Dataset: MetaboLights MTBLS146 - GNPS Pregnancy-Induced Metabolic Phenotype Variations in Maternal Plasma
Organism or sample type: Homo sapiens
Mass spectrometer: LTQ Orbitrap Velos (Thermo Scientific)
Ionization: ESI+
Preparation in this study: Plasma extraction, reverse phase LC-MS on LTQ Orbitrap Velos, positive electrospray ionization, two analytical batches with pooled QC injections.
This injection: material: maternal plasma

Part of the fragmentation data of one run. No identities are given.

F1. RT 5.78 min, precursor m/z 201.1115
<mass>111.136 129.090 147.133 155.066 165.198 169.050 183.147</mass>
<intensity>28.7 96.7 6.0 2.1 2.1 2.4 100.0</intensity>

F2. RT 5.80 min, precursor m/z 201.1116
<mass>101.113 111.127 129.083 147.069 153.124 155.088 169.155 183.114</mass>
<intensity>3.7 29.8 100.0 7.9 2.4 2.3 2.3 98.7</intensity>

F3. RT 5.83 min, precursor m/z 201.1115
<mass>101.111 111.112 129.064 147.068 153.109 155.136 157.023 165.099 168.998 183.141</mass>
<intensity>4.8 28.5 97.7 6.9 2.4 2.1 2.1 2.5 2.8 100.0</intensity>

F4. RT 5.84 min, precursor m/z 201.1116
<mass>101.113 111.081 129.077 147.066 153.075 155.076 165.088 183.072</mass>
<intensity>4.4 30.1 100.0 7.4 2.2 3.5 2.3 98.7</intensity>

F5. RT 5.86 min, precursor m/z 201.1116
<mass>111.067 129.075 147.116 155.062 165.191 168.997 183.106</mass>
<intensity>29.2 94.5 6.2 2.3 2.5 2.2 100.0</intensity>

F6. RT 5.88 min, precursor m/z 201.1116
<mass>101.128 111.110 129.064 147.063 154.968 165.195 169.046 183.073</mass>
<intensity>4.2 28.6 92.1 7.0 2.7 2.7 2.3 100.0</intensity>

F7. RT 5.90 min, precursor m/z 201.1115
<mass>101.087 111.063 129.058 147.054 153.017 155.104 165.088 169.006 183.080</mass>
<intensity>4.0 29.2 96.0 6.7 2.2 2.7 3.1 2.8 100.0</intensity>

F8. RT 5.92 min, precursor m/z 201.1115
<mass>111.057 129.040 147.067 153.109 165.182 169.048 183.099</mass>
<intensity>29.2 96.0 6.1 2.6 2.8 2.6 100.0</intensity>

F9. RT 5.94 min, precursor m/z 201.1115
<mass>101.099 111.083 129.028 147.047 155.009 165.155 168.982 183.072</mass>
<intensity>3.9 31.9 100.0 6.9 2.3 2.9 2.8 99.2</intensity>

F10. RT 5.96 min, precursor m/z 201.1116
<mass>101.108 111.097 129.076 147.084 155.023 165.138 169.005 183.106</mass>
<intensity>3.9 29.5 100.0 6.3 3.1 2.7 2.6 99.7</intensity>

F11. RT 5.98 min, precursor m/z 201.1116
<mass>101.094 111.086 129.061 147.050 153.042 154.992 165.154 169.003 183.097</mass>
<intensity>3.0 31.0 100.0 5.9 2.3 3.1 2.2 3.0 99.8</intensity>

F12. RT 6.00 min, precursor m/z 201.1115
<mass>101.096 111.072 129.094 147.059 155.086 165.189 169.055 183.106</mass>
<intensity>4.0 27.8 97.8 6.6 2.1 2.3 2.6 100.0</intensity>

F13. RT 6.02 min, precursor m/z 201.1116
<mass>101.083 111.076 129.068 147.044 154.974 165.053 168.974 183.072</mass>
<intensity>3.6 29.2 91.6 6.0 2.6 2.3 2.3 100.0</intensity>

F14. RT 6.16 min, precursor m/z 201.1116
<mass>111.096 129.102 147.123 153.173 155.123 165.128 169.149 183.124</mass>
<intensity>27.7 94.0 7.0 2.0 2.5 2.2 3.1 100.0</intensity>

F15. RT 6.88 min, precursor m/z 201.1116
<mass>101.105 111.100 129.103 147.116 165.124 169.057 183.118</mass>
<intensity>4.2 28.4 100.0 8.5 2.2 2.9 97.4</intensity>

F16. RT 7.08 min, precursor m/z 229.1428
<mass>101.134 111.102 129.104 141.173 147.066 193.142 211.166</mass>
<intensity>3.3 6.8 36.5 4.9 46.4 11.8 100.0</intensity>

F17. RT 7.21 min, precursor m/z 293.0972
<mass>114.153 132.147 134.131 247.111 249.071 275.224</mass>
<intensity>2.8 100.0 3.0 62.8 5.9 4.5</intensity>

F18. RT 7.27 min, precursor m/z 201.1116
<mass>111.062 129.061 147.061 155.103 165.169 183.111</mass>
<intensity>27.2 100.0 6.6 2.8 2.6 96.0</intensity>

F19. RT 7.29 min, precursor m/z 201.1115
<mass>111.063 129.059 147.049 153.100 155.022 165.098 183.108</mass>
<intensity>28.3 95.6 6.6 2.6 2.7 2.0 100.0</intensity>

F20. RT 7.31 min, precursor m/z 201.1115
<mass>101.093 111.043 129.080 147.091 153.167 157.122 165.077 183.120</mass>
<intensity>3.9 28.4 95.4 7.3 2.4 2.0 2.6 100.0</intensity>

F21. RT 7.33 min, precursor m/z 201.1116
<mass>111.109 129.077 147.073 153.201 155.066 183.142</mass>
<intensity>29.1 93.3 7.2 2.6 3.2 100.0</intensity>

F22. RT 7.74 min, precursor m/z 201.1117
<mass>101.110 111.069 129.090 147.034 155.048 157.018 165.140 169.107 183.099</mass>
<intensity>3.9 29.1 100.0 6.9 5.0 2.5 2.7 3.0 97.5</intensity>

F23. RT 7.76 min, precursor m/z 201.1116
<mass>101.082 111.083 129.060 147.041 153.183 154.999 165.130 169.053 173.185 183.077</mass>
<intensity>4.2 28.2 100.0 7.2 2.2 6.6 2.8 4.1 2.0 97.7</intensity>

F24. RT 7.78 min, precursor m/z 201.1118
<mass>101.131 111.089 129.075 147.100 155.059 157.087 165.071 169.020 173.202 183.100</mass>
<intensity>3.3 26.2 100.0 8.0 5.0 2.1 2.8 4.9 2.5 98.1</intensity>

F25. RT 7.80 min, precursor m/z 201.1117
<mass>101.073 111.054 129.045 147.057 154.999 157.006 165.064 169.012 171.003 183.067</mass>
<intensity>4.4 27.0 100.0 6.3 5.3 2.2 2.2 5.1 2.1 97.2</intensity>

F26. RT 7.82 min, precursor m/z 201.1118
<mass>101.126 111.104 129.110 147.032 153.181 155.037 165.162 169.045 171.052 173.101 183.132</mass>
<intensity>3.8 27.6 96.5 6.6 2.1 4.9 2.9 4.9 2.6 2.1 100.0</intensity>

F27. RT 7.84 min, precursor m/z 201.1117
<mass>101.125 111.107 129.085 147.107 155.056 165.084 169.014 171.028 173.090 183.099</mass>
<intensity>4.0 25.1 94.0 6.9 6.3 2.7 4.4 2.6 2.5 100.0</intensity>

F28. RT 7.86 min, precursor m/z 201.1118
<mass>111.093 129.084 147.051 155.144 157.057 165.142 169.145 173.104 183.092</mass>
<intensity>27.6 100.0 6.3 6.1 2.9 2.5 4.5 2.3 98.1</intensity>

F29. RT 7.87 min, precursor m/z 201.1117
<mass>111.111 129.090 147.070 155.098 165.154 169.045 171.071 173.067 183.133</mass>
<intensity>27.4 96.8 6.9 5.5 2.3 4.5 2.8 2.0 100.0</intensity>

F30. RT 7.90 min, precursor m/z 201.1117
<mass>101.075 111.060 129.059 147.048 153.068 155.017 165.113 169.002 173.166 183.087</mass>
<intensity>3.6 27.4 96.5 6.7 2.3 6.2 2.9 4.8 3.0 100.0</intensity>

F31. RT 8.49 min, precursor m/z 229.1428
<mass>83.108 111.106 129.104 141.094 145.094 147.068 183.030 185.080 193.104 197.047 198.954 211.147</mass>
<intensity>5.0 7.2 38.5 4.9 3.3 48.1 2.2 5.9 11.0 4.2 9.6 100.0</intensity>

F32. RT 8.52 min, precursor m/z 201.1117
<mass>101.095 111.053 129.051 147.055 153.047 155.022 157.043 165.076 168.981 170.991 171.990 173.073 183.082</mass>
<intensity>4.3 28.1 94.5 7.1 2.0 23.5 3.2 2.4 6.0 8.6 2.1 4.2 100.0</intensity>

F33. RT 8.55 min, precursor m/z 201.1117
<mass>101.137 111.121 129.095 147.103 155.040 157.015 169.016 171.037 173.095 183.112</mass>
<intensity>3.4 29.6 93.8 8.0 22.6 2.9 5.0 9.3 3.4 100.0</intensity>

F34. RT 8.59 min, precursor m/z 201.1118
<mass>101.090 111.061 129.067 147.060 155.030 157.039 165.120 169.014 170.992 173.025 183.106</mass>
<intensity>4.6 26.3 98.0 7.4 21.8 2.7 3.0 4.9 8.2 3.0 100.0</intensity>

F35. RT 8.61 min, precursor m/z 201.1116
<mass>101.117 111.096 129.085 147.039 155.081 157.068 165.137 169.050 170.978 171.998 173.139 183.104</mass>
<intensity>4.2 28.2 93.8 5.8 26.4 3.2 2.6 6.5 10.5 2.2 3.3 100.0</intensity>

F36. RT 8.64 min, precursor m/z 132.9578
<mass>86.106 87.046 88.021 88.955 90.046 91.045 97.120 101.005 105.138 115.106</mass>
<intensity>30.3 30.7 8.9 100.0 6.2 3.4 3.4 68.5 18.4 7.2</intensity>

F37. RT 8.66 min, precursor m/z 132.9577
<mass>87.115 88.077 88.968 91.128 101.045 105.079 114.956</mass>
<intensity>33.2 11.7 100.0 3.0 64.6 18.3 4.8</intensity>

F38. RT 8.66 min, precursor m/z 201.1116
<mass>101.138 111.107 129.106 147.091 155.085 157.125 165.105 169.088 171.006 173.082 183.117</mass>
<intensity>3.8 25.3 93.8 6.1 17.6 3.8 2.1 5.6 7.9 3.2 100.0</intensity>

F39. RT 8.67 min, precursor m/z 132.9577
<mass>87.105 88.079 89.001 101.040 105.074 115.076 119.022</mass>
<intensity>28.4 10.7 100.0 68.7 19.0 7.1 2.7</intensity>

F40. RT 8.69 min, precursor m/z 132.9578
<mass>73.104 86.115 87.067 88.034 89.016 90.068 91.037 97.024 101.024 105.093 115.129 119.115</mass>
<intensity>2.0 40.9 30.4 9.6 100.0 6.7 2.4 3.4 68.5 22.6 7.2 3.7</intensity>

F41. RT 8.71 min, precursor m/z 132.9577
<mass>87.066 88.035 88.977 90.016 91.081 97.128 101.028 105.121 115.008</mass>
<intensity>30.9 7.9 100.0 6.1 3.5 3.2 59.1 16.5 7.7</intensity>

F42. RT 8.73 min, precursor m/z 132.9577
<mass>87.091 88.040 88.994 90.004 97.136 101.072 105.091 115.056 119.106</mass>
<intensity>31.7 9.0 100.0 6.3 4.1 64.3 20.9 6.8 2.0</intensity>

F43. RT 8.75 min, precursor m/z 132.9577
<mass>86.097 87.094 88.063 89.001 90.020 101.022 115.091</mass>
<intensity>35.0 34.3 10.2 100.0 5.8 69.6 5.2</intensity>

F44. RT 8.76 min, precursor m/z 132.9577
<mass>86.102 87.110 88.121 88.967 90.125 91.113 97.098 101.042 105.052 115.108 119.022</mass>
<intensity>39.3 34.7 8.6 100.0 5.1 3.0 2.7 67.4 17.7 5.6 2.1</intensity>

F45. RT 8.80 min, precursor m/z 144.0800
<mass>84.110 85.104 86.113 99.126 101.012 109.092 111.118 112.121 117.151 127.074 135.116</mass>
<intensity>30.0 3.5 7.2 14.6 11.1 6.9 8.5 100.0 52.0 64.5 3.1</intensity>

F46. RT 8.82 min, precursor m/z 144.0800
<mass>84.101 88.041 98.119 100.071 100.997 102.083 112.130 114.000 116.128 118.061 127.149 128.149</mass>
<intensity>33.2 17.9 26.8 2.3 18.0 14.2 100.0 4.7 33.9 15.6 75.6 12.0</intensity>

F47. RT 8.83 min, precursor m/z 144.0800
<mass>71.975 73.080 86.061 88.107 102.115 112.149 113.034 114.968 116.119 117.156 118.161 126.147 127.050 127.970</mass>
<intensity>2.9 6.6 3.4 18.1 12.6 100.0 6.5 8.9 29.9 92.4 12.9 32.4 95.8 4.2</intensity>

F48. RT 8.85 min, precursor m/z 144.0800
<mass>66.949 82.990 90.064 98.137 99.063 103.024 112.133 113.044 115.073 117.134 118.069 123.051 127.018 128.141</mass>
<intensity>3.1 2.6 2.6 21.1 22.5 2.5 41.8 3.3 5.5 64.4 10.5 2.8 100.0 2.6</intensity>

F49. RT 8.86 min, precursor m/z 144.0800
<mass>84.108 85.025 87.075 99.114 99.918 101.134 111.082 112.050 117.109 126.083 127.119</mass>
<intensity>16.5 9.2 3.5 15.1 3.4 9.3 2.5 85.5 65.8 47.3 100.0</intensity>

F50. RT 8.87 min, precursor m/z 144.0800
<mass>85.098 87.996 97.133 100.023 101.074 109.027 111.023 112.142 115.032 116.125 126.102 127.006 128.106</mass>
<intensity>3.2 2.6 5.5 8.9 7.5 3.7 8.5 47.5 3.6 15.9 20.7 100.0 2.0</intensity>

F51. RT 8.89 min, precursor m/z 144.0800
<mass>71.102 84.118 85.091 98.088 100.004 111.149 112.968 117.081 127.022</mass>
<intensity>3.1 20.7 8.0 14.5 4.2 14.5 7.7 100.0 63.4</intensity>

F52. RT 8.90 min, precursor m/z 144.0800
<mass>98.098 99.115 109.082 112.147 117.122 126.022 127.009 128.113 141.111</mass>
<intensity>18.0 33.1 3.3 35.3 46.5 3.6 100.0 2.9 5.2</intensity>

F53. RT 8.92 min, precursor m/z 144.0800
<mass>85.111 102.105 112.106 116.096 117.131 126.990 127.942 136.140 140.158</mass>
<intensity>4.1 7.5 29.0 10.8 40.1 100.0 2.3 7.4 9.5</intensity>

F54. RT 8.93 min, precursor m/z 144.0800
<mass>84.023 99.019 100.032 101.048 107.106 113.058 114.938 116.141 117.118 118.144 127.091</mass>
<intensity>4.4 7.2 3.8 3.5 4.4 2.5 3.4 7.1 38.8 5.5 100.0</intensity>

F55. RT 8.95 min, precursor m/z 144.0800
<mass>85.035 102.132 103.087 109.091 113.080 114.999 116.081 127.040 128.116</mass>
<intensity>2.4 9.0 6.0 5.4 4.9 2.8 6.3 100.0 2.5</intensity>

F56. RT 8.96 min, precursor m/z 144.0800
<mass>69.077 85.062 98.095 100.097 100.998 102.121 109.126 115.011 117.158 118.074 126.068 127.112</mass>
<intensity>2.1 3.6 30.9 2.8 9.0 3.7 4.3 3.6 27.1 10.8 24.2 100.0</intensity>

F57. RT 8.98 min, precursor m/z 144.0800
<mass>73.107 84.967 99.061 109.045 110.981 112.130 112.988 116.124 118.145 126.086 127.069</mass>
<intensity>3.2 2.9 26.1 3.4 4.0 32.9 2.5 10.9 2.9 28.9 100.0</intensity>

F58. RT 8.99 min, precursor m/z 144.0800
<mass>85.049 101.045 112.051 116.060 117.091 118.142 126.099 127.008 130.983</mass>
<intensity>8.9 6.0 52.8 8.9 39.1 4.5 35.5 100.0 2.6</intensity>

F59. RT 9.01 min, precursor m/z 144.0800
<mass>88.094 99.059 101.109 102.124 109.150 111.137 112.120 113.102 115.105 126.046 127.034</mass>
<intensity>11.0 46.1 12.4 8.3 6.4 14.2 56.1 6.4 2.8 18.6 100.0</intensity>

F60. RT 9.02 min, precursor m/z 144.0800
<mass>85.113 98.131 99.054 100.989 102.100 109.148 112.073 112.847 115.006 116.141 126.154 127.087 128.002 129.049</mass>
<intensity>9.1 30.9 33.9 6.4 6.3 3.5 50.3 4.4 3.7 16.1 19.9 100.0 3.4 4.5</intensity>

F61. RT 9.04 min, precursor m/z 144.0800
<mass>84.111 85.069 99.054 100.028 109.146 111.122 112.124 113.031 115.048 117.056 126.066 127.098</mass>
<intensity>28.9 6.3 47.7 2.6 2.3 8.8 69.9 3.4 2.7 9.1 17.2 100.0</intensity>

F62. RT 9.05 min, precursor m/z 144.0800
<mass>84.116 85.093 88.045 99.074 100.112 101.079 102.010 109.085 111.100 112.086 115.143 117.108 126.064 127.045</mass>
<intensity>42.6 5.5 6.6 47.3 5.3 17.3 12.7 8.8 9.0 71.9 6.0 13.0 28.4 100.0</intensity>

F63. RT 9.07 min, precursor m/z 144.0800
<mass>85.047 88.126 99.037 100.124 101.057 102.101 111.053 112.149 113.138 117.125 127.065</mass>
<intensity>6.5 5.7 28.8 4.3 7.7 10.8 7.9 69.9 3.1 12.8 100.0</intensity>

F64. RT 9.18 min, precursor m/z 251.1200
<mass>191.046 204.993 206.181 207.087 209.021 215.189 218.982 221.079 223.005 233.160 237.072</mass>
<intensity>7.7 9.4 2.2 5.5 4.7 2.2 26.4 2.1 100.0 11.7 2.2</intensity>

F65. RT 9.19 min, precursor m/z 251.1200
<mass>191.089 193.153 204.999 206.052 207.053 209.001 215.007 219.015 223.023 233.163 237.008</mass>
<intensity>4.1 2.0 9.4 3.1 4.2 4.4 2.4 27.6 100.0 10.8 3.3</intensity>

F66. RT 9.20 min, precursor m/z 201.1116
<mass>111.084 129.113 147.108 153.166 155.062 169.061 171.058 173.117 183.097 186.161</mass>
<intensity>24.8 87.7 6.1 2.0 6.9 9.5 4.3 5.3 100.0 2.9</intensity>

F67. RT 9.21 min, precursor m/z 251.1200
<mass>175.078 191.011 193.052 204.926 207.131 209.004 219.033 222.987 233.119</mass>
<intensity>2.2 4.8 2.6 8.0 4.8 4.8 19.0 100.0 13.1</intensity>

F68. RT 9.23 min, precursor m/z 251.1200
<mass>191.063 205.058 206.218 207.083 209.046 218.991 223.022 233.135 237.156</mass>
<intensity>6.0 7.5 2.7 5.0 4.9 21.4 100.0 14.1 2.6</intensity>

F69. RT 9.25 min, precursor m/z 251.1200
<mass>191.175 205.032 206.149 207.024 208.092 208.995 219.003 223.026 233.116 237.089</mass>
<intensity>4.7 7.5 2.2 4.7 2.0 4.9 22.5 100.0 10.1 3.1</intensity>

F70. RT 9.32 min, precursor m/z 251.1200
<mass>190.969 204.915 207.020 208.992 218.945 222.949 233.077 237.039</mass>
<intensity>5.2 11.6 4.7 3.5 18.1 100.0 11.6 2.3</intensity>

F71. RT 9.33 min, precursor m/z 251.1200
<mass>147.059 191.027 205.012 207.014 209.024 219.046 223.023 233.122 237.072</mass>
<intensity>2.7 4.2 12.3 4.1 3.3 20.0 100.0 13.1 2.9</intensity>

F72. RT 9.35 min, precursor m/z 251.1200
<mass>147.057 190.985 204.983 206.997 208.998 218.991 223.002 233.075</mass>
<intensity>2.1 3.4 12.3 5.4 3.3 18.5 100.0 9.7</intensity>

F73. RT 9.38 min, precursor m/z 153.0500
<mass>81.083 83.048 95.043 97.103 107.108 111.091 121.027 123.030 125.097 135.056 136.039 139.097</mass>
<intensity>3.1 5.2 4.0 5.7 11.3 14.7 100.0 3.1 35.1 75.8 4.9 7.2</intensity>

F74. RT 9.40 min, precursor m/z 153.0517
<mass>83.118 93.091 110.117 111.103 121.060 123.049 125.115 135.038 136.113 139.013</mass>
<intensity>2.7 9.5 2.5 14.1 100.0 4.0 37.5 65.5 4.9 12.3</intensity>

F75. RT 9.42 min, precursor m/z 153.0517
<mass>83.087 97.080 107.128 111.123 121.048 122.912 125.096 135.058 136.054 139.162</mass>
<intensity>3.4 6.3 11.1 14.7 100.0 4.6 31.9 63.3 4.0 6.4</intensity>

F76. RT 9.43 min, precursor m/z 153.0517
<mass>83.112 93.108 107.096 111.147 121.092 123.027 125.113 135.086 136.146 139.117</mass>
<intensity>3.8 7.6 11.7 14.1 100.0 3.7 32.7 73.1 3.9 8.8</intensity>

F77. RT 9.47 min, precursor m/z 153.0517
<mass>81.079 93.042 97.097 107.085 109.060 111.139 121.073 123.034 125.065 135.055 136.070 139.096</mass>
<intensity>2.4 10.2 4.5 13.5 5.8 16.3 100.0 3.0 30.1 59.2 6.4 5.1</intensity>

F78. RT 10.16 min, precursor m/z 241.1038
<mass>152.047 181.128 185.138 195.079 197.121 198.224 208.249 209.122 211.162 213.183 223.182 224.188 225.262 226.284</mass>
<intensity>10.9 38.4 13.4 19.1 15.3 10.5 9.9 100.0 13.2 44.3 89.1 9.9 9.1 14.3</intensity>

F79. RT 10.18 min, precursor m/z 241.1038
<mass>132.172 179.051 180.103 181.105 193.061 194.094 195.088 197.086 205.160 209.141 213.083 222.138 223.161 226.152</mass>
<intensity>22.0 30.8 82.1 61.0 13.7 50.6 39.7 34.5 14.3 79.1 35.0 68.8 100.0 14.8</intensity>

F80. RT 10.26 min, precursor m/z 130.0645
<mass>74.096 86.108 87.087 89.067 97.110 99.045 100.119 112.127 128.141</mass>
<intensity>100.0 32.8 68.6 3.1 3.4 17.8 8.9 54.5 4.0</intensity>

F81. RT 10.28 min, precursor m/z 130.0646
<mass>70.068 74.077 84.072 85.066 86.074 87.067 98.117 99.139 102.095 103.141 112.063 113.155</mass>
<intensity>3.4 37.3 100.0 6.0 9.3 25.6 10.1 7.1 38.1 6.1 17.1 13.6</intensity>

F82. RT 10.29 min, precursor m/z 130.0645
<mass>71.068 74.065 84.055 85.106 86.082 86.982 88.075 97.017 98.997 102.111 103.125 109.112 112.145 113.117</mass>
<intensity>2.6 34.4 100.0 5.3 9.6 24.1 8.3 2.6 4.2 34.5 4.4 2.9 15.7 10.2</intensity>

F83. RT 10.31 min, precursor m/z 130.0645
<mass>74.073 84.078 85.122 86.020 87.088 88.113 97.051 98.136 99.048 100.041 101.114 102.069 103.129 112.106</mass>
<intensity>39.6 100.0 10.0 14.5 32.3 10.6 2.2 14.8 9.1 2.3 4.2 43.1 4.6 21.5</intensity>

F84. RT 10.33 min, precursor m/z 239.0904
<mass>131.168 179.081 193.067 221.084</mass>
<intensity>5.1 100.0 56.5 76.9</intensity>

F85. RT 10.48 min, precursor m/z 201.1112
<mass>111.075 129.113 147.138 153.184 159.105 165.150 169.116 171.091 173.148 183.092 184.155</mass>
<intensity>25.6 95.9 8.9 2.2 3.9 2.0 8.7 2.2 5.4 100.0 2.9</intensity>

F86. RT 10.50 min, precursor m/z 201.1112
<mass>101.072 111.085 129.034 145.161 147.097 157.128 159.203 165.140 169.022 171.078 173.119 174.035 183.105 184.072</mass>
<intensity>5.2 27.2 91.0 4.0 6.5 2.4 4.5 2.6 5.4 2.4 7.8 2.6 100.0 2.3</intensity>

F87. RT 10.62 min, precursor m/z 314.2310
<mass>144.154 153.141 171.170 255.252</mass>
<intensity>2.4 17.4 3.1 100.0</intensity>

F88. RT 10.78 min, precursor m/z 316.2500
<mass>144.170 255.293 256.315 257.285 298.294</mass>
<intensity>2.6 3.4 12.8 100.0 3.4</intensity>

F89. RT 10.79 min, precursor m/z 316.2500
<mass>155.127 255.173 256.218 257.228 298.221</mass>
<intensity>20.3 3.1 10.1 100.0 2.9</intensity>

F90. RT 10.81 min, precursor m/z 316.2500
<mass>144.139 155.145 255.242 256.249 257.238 271.097 298.219</mass>
<intensity>2.7 17.7 2.6 10.4 100.0 2.4 3.6</intensity>

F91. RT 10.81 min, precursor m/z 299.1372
<mass>212.173 226.181 238.193 239.190 240.216 254.214 255.231 256.188 257.235 271.250 272.238 281.249 282.227 284.220</mass>
<intensity>5.5 8.2 6.5 13.8 17.0 16.8 11.4 5.9 11.4 100.0 9.2 6.8 15.6 26.5</intensity>
